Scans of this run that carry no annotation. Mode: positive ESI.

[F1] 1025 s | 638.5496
msms <- data.frame(mz_array = c(132.0028, 620.5486),
  intensity_array = c(999, 175))

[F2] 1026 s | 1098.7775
msms <- data.frame(mz_array = c(592.3605, 615.4224, 625.3996, 633.4755, 643.4440, 661.3969, 933.8207, 1080.8428),
  intensity_array = c(59, 50, 53, 64, 479, 999, 31, 221))

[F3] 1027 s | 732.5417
msms <- data.frame(mz_array = c(184.0448, 185.0056, 186.0168, 713.6704, 714.6326),
  intensity_array = c(999, 190, 33, 43, 66))

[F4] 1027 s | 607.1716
msms <- data.frame(mz_array = c(147.0654, 149.0448, 163.0603, 181.0708, 207.0320, 221.0841, 223.0270, 225.0426, 237.0788, 281.0505, 297.0451, 299.0611, 311.0977, 341.0174, 385.1157),
  intensity_array = c(53, 100, 999, 99, 97, 82, 36, 113, 520, 326, 32, 114, 215, 60, 30))

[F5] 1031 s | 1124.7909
msms <- data.frame(mz_array = c(97.9261, 136.0884, 173.1266, 187.1227, 233.2831, 264.7816, 285.8168, 371.9511, 418.4121, 436.4146, 463.5617, 533.4399, 600.5134, 618.5222, 625.3634, 625.8390, 643.3781, 984.9512),
  intensity_array = c(328, 330, 370, 313, 334, 351, 334, 311, 398, 423, 339, 631, 448, 999, 414, 325, 806, 405))

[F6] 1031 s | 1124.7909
msms <- data.frame(mz_array = c(592.3998, 625.3898, 643.3926, 657.4561, 661.4039, 675.3960, 959.8470, 1106.8115),
  intensity_array = c(45, 48, 491, 31, 999, 53, 39, 230))

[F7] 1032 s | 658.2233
msms <- data.frame(mz_array = c(163.0602, 237.0788, 238.0795, 239.0755, 311.0977, 313.0952),
  intensity_array = c(75, 999, 292, 401, 49, 45))

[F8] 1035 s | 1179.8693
msms <- data.frame(mz_array = c(609.4077, 630.4452, 717.4840, 777.6445, 782.1093, 783.4763, 811.7563, 886.6237, 902.3012, 910.6166, 959.7610, 962.8890, 1026.3010, 1034.0125, 1034.8629, 1037.9558, 1042.7185, 1047.8969, 1056.0007, 1085.8611, 1110.9825, 1116.1655, 1118.1428, 1121.8557, 1133.9933, 1135.1257, 1136.0449, 1143.9598, 1147.9688, 1148.6541, 1149.7837, 1159.8116, 1161.2538, 1161.8961, 1162.7805, 1171.4722),
  intensity_array = c(58, 154, 84, 122, 93, 64, 71, 62, 125, 68, 104, 229, 84, 84, 337, 79, 82, 62, 67, 71, 65, 89, 85, 227, 114, 62, 126, 94, 114, 142, 64, 75, 119, 999, 120, 95))

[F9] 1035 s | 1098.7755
msms <- data.frame(mz_array = c(615.3939, 625.4045, 629.5136, 633.3826, 643.4715, 647.4169, 661.4722, 933.8802, 1080.8555),
  intensity_array = c(63, 59, 180, 50, 393, 351, 999, 33, 381))

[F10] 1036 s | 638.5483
msms <- data.frame(mz_array = c(132.0141, 381.3772, 382.3385, 582.5099, 593.5020, 602.6230, 603.6216, 606.4707, 619.8549, 620.5807, 621.5118),
  intensity_array = c(788, 32, 32, 64, 41, 80, 48, 94, 150, 999, 160))

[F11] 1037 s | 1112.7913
msms <- data.frame(mz_array = c(592.4686, 625.5281, 643.4525, 657.4101, 661.4364, 675.4200, 679.5526, 766.7160, 898.7723, 947.7549, 1076.8612, 1080.9005, 1094.8882),
  intensity_array = c(43, 48, 485, 140, 999, 316, 31, 93, 57, 55, 42, 34, 352))

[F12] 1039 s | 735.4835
msms <- data.frame(mz_array = c(245.1319, 411.4336, 423.3651, 491.4879, 562.6537, 563.7123, 604.4750, 615.5634, 622.5689, 633.5814, 634.6495, 635.6788, 636.5874, 648.7013, 651.6165, 667.4934, 675.6004, 677.5710, 689.7054, 693.7599, 698.7297, 699.6252, 700.6489, 703.6559, 707.5973, 716.6683, 717.6309, 718.6137),
  intensity_array = c(31, 63, 39, 35, 32, 40, 43, 57, 231, 343, 53, 104, 78, 32, 31, 52, 37, 60, 42, 118, 41, 125, 30, 66, 73, 388, 999, 43))

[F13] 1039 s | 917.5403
msms <- data.frame(mz_array = c(507.2385, 508.2460, 517.2220, 524.2414, 534.2263, 535.2333, 545.2169, 551.2280, 552.2354, 561.2115, 579.2225, 593.2372, 595.2538, 605.2366, 611.2484, 620.2247, 621.2325, 638.2502, 639.2434, 802.5391, 830.5337, 839.5087, 867.5052, 889.5446, 899.5300, 917.5356),
  intensity_array = c(32, 58, 367, 40, 35, 256, 41, 836, 999, 108, 528, 57, 278, 53, 188, 104, 503, 32, 808, 60, 46, 109, 40, 95, 201, 77))

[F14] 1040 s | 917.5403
msms <- data.frame(mz_array = c(551.3408, 621.3486, 639.2845, 889.6760, 899.6176),
  intensity_array = c(72, 38, 999, 159, 979))

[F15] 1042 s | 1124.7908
msms <- data.frame(mz_array = c(578.3346, 592.4580, 611.3820, 625.4160, 628.6587, 629.4374, 643.3972, 647.3981, 661.4287, 679.4746, 959.8660, 1066.0078, 1066.9081, 1106.8479),
  intensity_array = c(63, 33, 74, 54, 62, 424, 475, 992, 999, 33, 64, 48, 215, 541))

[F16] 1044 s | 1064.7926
msms <- data.frame(mz_array = c(173.1277, 183.1113, 201.1227, 215.1393, 227.1750, 231.1694, 268.2031, 296.1967, 310.2124, 314.2065, 379.2310, 383.2240, 397.2433, 409.2827, 410.3980, 427.2909, 438.3948, 468.3187, 478.2981, 496.3124, 507.4144, 514.3240, 525.4250, 565.3716, 574.4964, 581.3968, 591.3857, 592.5014, 609.3955, 620.4996, 627.4072, 638.5099, 658.9987, 733.5738, 816.6163, 1046.8038),
  intensity_array = c(234, 105, 288, 67, 69, 137, 60, 330, 127, 268, 109, 122, 282, 125, 292, 239, 260, 79, 187, 247, 706, 100, 196, 65, 165, 133, 597, 579, 999, 364, 262, 116, 61, 115, 88, 91))

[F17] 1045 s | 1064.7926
msms <- data.frame(mz_array = c(558.4990, 591.4052, 609.4437, 627.4682, 915.7693, 933.7629, 1046.8491),
  intensity_array = c(34, 43, 442, 999, 36, 51, 273))

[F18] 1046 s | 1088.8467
msms <- data.frame(mz_array = c(1052.8762, 1070.8656, 1088.8607),
  intensity_array = c(527, 999, 200))

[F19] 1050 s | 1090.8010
msms <- data.frame(mz_array = c(558.3286, 591.3554, 609.3919, 627.4137, 959.7501, 1054.8345, 1072.8439),
  intensity_array = c(44, 34, 395, 999, 43, 218, 585))

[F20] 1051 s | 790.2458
msms <- data.frame(mz_array = c(101.8983, 132.1016, 184.0730, 344.8085, 380.7653, 435.8127, 476.8950, 499.9262, 538.7928, 564.4919, 710.1534),
  intensity_array = c(47, 309, 999, 68, 52, 50, 48, 61, 64, 65, 58))

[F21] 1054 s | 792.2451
msms <- data.frame(mz_array = c(184.0236, 281.0267, 283.1538, 356.0752, 357.2951, 365.3104, 371.1617, 373.3604, 429.1202, 431.1453, 447.1686, 503.2054, 504.2214, 505.1876, 528.4490, 562.5917, 679.5931, 692.8889, 712.6800, 731.9047, 732.7059, 743.0650, 746.7355, 747.7002, 748.6888, 750.4918, 756.6260, 757.4257, 759.7469, 760.6622, 764.4781, 773.8461, 774.7198, 775.5890),
  intensity_array = c(128, 42, 40, 34, 39, 36, 47, 39, 81, 35, 31, 68, 105, 167, 38, 40, 76, 31, 30, 32, 40, 242, 72, 52, 35, 37, 153, 101, 31, 44, 64, 276, 999, 91))

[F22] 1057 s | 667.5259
msms <- data.frame(mz_array = c(154.9572, 210.9873, 267.2427, 269.2014, 285.1862, 299.2342, 303.2186, 322.2129, 323.2350, 337.2272, 355.2306, 365.2274, 379.3141, 383.3744, 397.3439, 401.2703, 402.3393, 410.3842, 411.3725, 439.2115, 457.2692, 494.6817, 495.5214, 513.4687, 543.2399, 593.4566, 631.5356, 635.5632, 648.6874, 649.5917, 650.6493),
  intensity_array = c(58, 169, 111, 625, 250, 63, 204, 37, 36, 60, 32, 77, 333, 37, 159, 51, 42, 157, 60, 140, 134, 37, 368, 826, 54, 568, 74, 36, 256, 999, 42))

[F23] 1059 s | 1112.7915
msms <- data.frame(mz_array = c(592.4414, 625.5366, 643.4426, 657.4739, 661.4701, 675.4606, 947.7690, 1094.9098),
  intensity_array = c(34, 43, 416, 96, 999, 155, 51, 250))

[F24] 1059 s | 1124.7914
msms <- data.frame(mz_array = c(592.3582, 625.3906, 643.4730, 661.4335, 959.7903, 1106.9279),
  intensity_array = c(56, 48, 499, 999, 38, 237))

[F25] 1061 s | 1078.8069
msms <- data.frame(mz_array = c(609.4604, 627.4242, 628.2947, 641.4714, 947.9061, 1060.9419, 1061.8739),
  intensity_array = c(191, 999, 43, 38, 36, 367, 57))

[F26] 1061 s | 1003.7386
msms <- data.frame(mz_array = c(95.0853, 112.8624, 123.8407, 143.0697, 165.0916, 177.0540, 214.9852, 248.7219, 397.6929, 401.7917, 544.5560, 565.2039, 565.3623, 642.7479, 645.0993, 654.5994, 692.3613, 763.8324, 827.0857, 925.7064),
  intensity_array = c(586, 319, 366, 999, 536, 507, 304, 349, 387, 361, 343, 347, 354, 352, 347, 353, 427, 349, 470, 389))

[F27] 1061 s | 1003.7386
msms <- data.frame(mz_array = c(424.3586, 565.4368, 725.0428, 863.7319, 867.5868, 913.5893, 931.9478, 935.6032, 943.0587, 944.0507, 945.8984, 957.7256, 959.8423, 967.0236, 967.7493, 968.7438, 971.3498, 972.0089, 984.8438, 985.8217, 986.8625),
  intensity_array = c(30, 63, 112, 31, 36, 32, 30, 79, 45, 35, 68, 45, 44, 42, 134, 41, 60, 60, 167, 999, 221))

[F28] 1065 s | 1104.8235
msms <- data.frame(mz_array = c(394.4488, 591.4210, 609.3820, 627.3776, 639.5013, 641.4702, 812.6514, 973.5688, 1036.7437, 1046.8208, 1058.9197, 1061.0590, 1068.7822, 1076.7191, 1086.8438),
  intensity_array = c(37, 38, 298, 999, 33, 46, 32, 50, 68, 201, 32, 38, 120, 42, 598))

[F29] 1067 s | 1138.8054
msms <- data.frame(mz_array = c(137.1199, 190.1136, 296.1953, 352.3959, 383.2270, 416.8993, 544.3118, 547.4483, 548.5445, 553.6857, 607.3871, 625.3644, 632.3516, 632.5314, 643.3829, 812.6827, 827.1349),
  intensity_array = c(239, 252, 551, 229, 395, 287, 337, 577, 271, 283, 250, 407, 272, 999, 671, 296, 312))

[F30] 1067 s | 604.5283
msms <- data.frame(mz_array = c(163.0728, 247.2190, 265.2327, 266.2368, 321.2876, 322.3169, 473.4561, 491.4940, 529.5182, 530.5925, 532.4993, 547.7051, 550.5358, 568.5623, 585.7548, 586.5987, 587.6191),
  intensity_array = c(36, 81, 521, 101, 211, 61, 47, 54, 90, 56, 136, 36, 178, 206, 218, 999, 122))

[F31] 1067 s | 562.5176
msms <- data.frame(mz_array = c(165.0880, 245.1790, 263.1799, 280.2140, 298.2249, 543.5056, 544.5146, 546.0381),
  intensity_array = c(31, 285, 436, 999, 187, 75, 249, 128))

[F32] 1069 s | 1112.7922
msms <- data.frame(mz_array = c(592.3750, 625.3572, 629.4124, 643.4199, 647.4169, 657.4500, 661.4041, 675.4754, 1094.8386),
  intensity_array = c(42, 49, 72, 453, 167, 52, 999, 120, 247))

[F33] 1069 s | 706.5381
msms <- data.frame(mz_array = c(184.0107, 565.5256, 670.5943, 687.6508, 688.6755, 689.5298),
  intensity_array = c(999, 144, 37, 102, 308, 649))

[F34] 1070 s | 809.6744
msms <- data.frame(mz_array = c(92.0416, 95.0841, 101.9060, 133.1009, 165.0903, 170.9385, 180.0418, 180.9283, 184.0727, 185.0768, 186.0771, 230.1321, 273.7600, 298.9687, 302.1179, 313.8098, 460.1736, 461.1992, 484.4966, 525.3196, 631.2605, 654.7230),
  intensity_array = c(54, 41, 41, 53, 48, 47, 42, 46, 999, 327, 169, 45, 40, 43, 49, 45, 49, 47, 49, 74, 47, 44))

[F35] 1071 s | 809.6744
msms <- data.frame(mz_array = c(184.1170, 267.1389, 335.3335, 400.3601, 403.4065, 471.4459, 600.7205, 685.6180, 696.6678, 707.8042, 728.6128, 751.5854, 760.6390, 763.6907, 765.6863, 773.7654, 774.8142, 777.6472, 791.6761, 792.6517),
  intensity_array = c(53, 43, 40, 30, 30, 37, 33, 40, 999, 65, 295, 62, 54, 32, 32, 115, 36, 52, 810, 104))

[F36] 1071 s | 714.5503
msms <- data.frame(mz_array = c(95.0854, 104.1067, 109.1010, 111.1181, 117.0951, 128.8272, 134.9934, 168.0774, 184.0730, 190.0591, 279.1728, 280.2617, 300.2849, 302.2838, 302.7147, 303.2855, 334.8100, 349.2898, 379.3097, 452.3082, 537.4853, 555.4944, 559.4654, 572.4995, 573.4997, 660.5856, 678.5994, 696.3876, 696.6240, 704.7951),
  intensity_array = c(44, 218, 44, 30, 33, 39, 32, 81, 999, 36, 31, 35, 42, 102, 34, 72, 35, 89, 35, 73, 196, 324, 44, 36, 808, 101, 287, 49, 237, 34))

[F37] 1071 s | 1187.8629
msms <- data.frame(mz_array = c(503.5190, 513.2771, 534.6047, 589.3343, 662.5299, 720.3474, 746.5911, 747.3807, 766.3281, 805.6476, 813.6415, 875.8720, 889.9448, 896.0323, 909.5338, 916.5604, 921.8104, 942.1480, 980.0334, 996.9705, 1007.7224, 1011.5922, 1073.8193, 1099.2468, 1101.7677, 1119.0823, 1119.9705, 1127.8204, 1129.7692, 1139.1323, 1142.9935, 1143.8580, 1151.9288, 1155.9589, 1169.8639, 1170.9047),
  intensity_array = c(36, 69, 48, 47, 89, 36, 46, 52, 39, 48, 41, 83, 47, 54, 78, 39, 39, 45, 42, 42, 40, 47, 43, 49, 55, 37, 96, 44, 161, 38, 81, 91, 193, 181, 999, 116))

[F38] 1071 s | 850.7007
msms <- data.frame(mz_array = c(696.7024, 774.6254, 787.5270, 796.8769, 814.7686, 815.7209, 818.5756, 832.6689, 833.6727),
  intensity_array = c(88, 41, 40, 30, 140, 41, 69, 999, 120))

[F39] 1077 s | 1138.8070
msms <- data.frame(mz_array = c(592.5121, 625.4543, 643.4418, 657.3908, 661.4058, 675.3765, 973.8604, 1080.9349, 1120.8412, 1138.8137),
  intensity_array = c(53, 66, 549, 37, 999, 72, 35, 89, 302, 267))

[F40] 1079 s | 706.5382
msms <- data.frame(mz_array = c(183.9953, 429.3335, 687.5452, 688.6111, 689.4813),
  intensity_array = c(999, 38, 39, 145, 528))

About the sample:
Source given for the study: soil microbial community
Acquired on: LTQ Orbitrap Velos Pro
This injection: material: arid grassland soil; method: LC-MS/MS positive mode, reversed-phase lipidomics; treatment: rewetting with water to 19% gravimetric water; time: 180 min after wet-up
Study: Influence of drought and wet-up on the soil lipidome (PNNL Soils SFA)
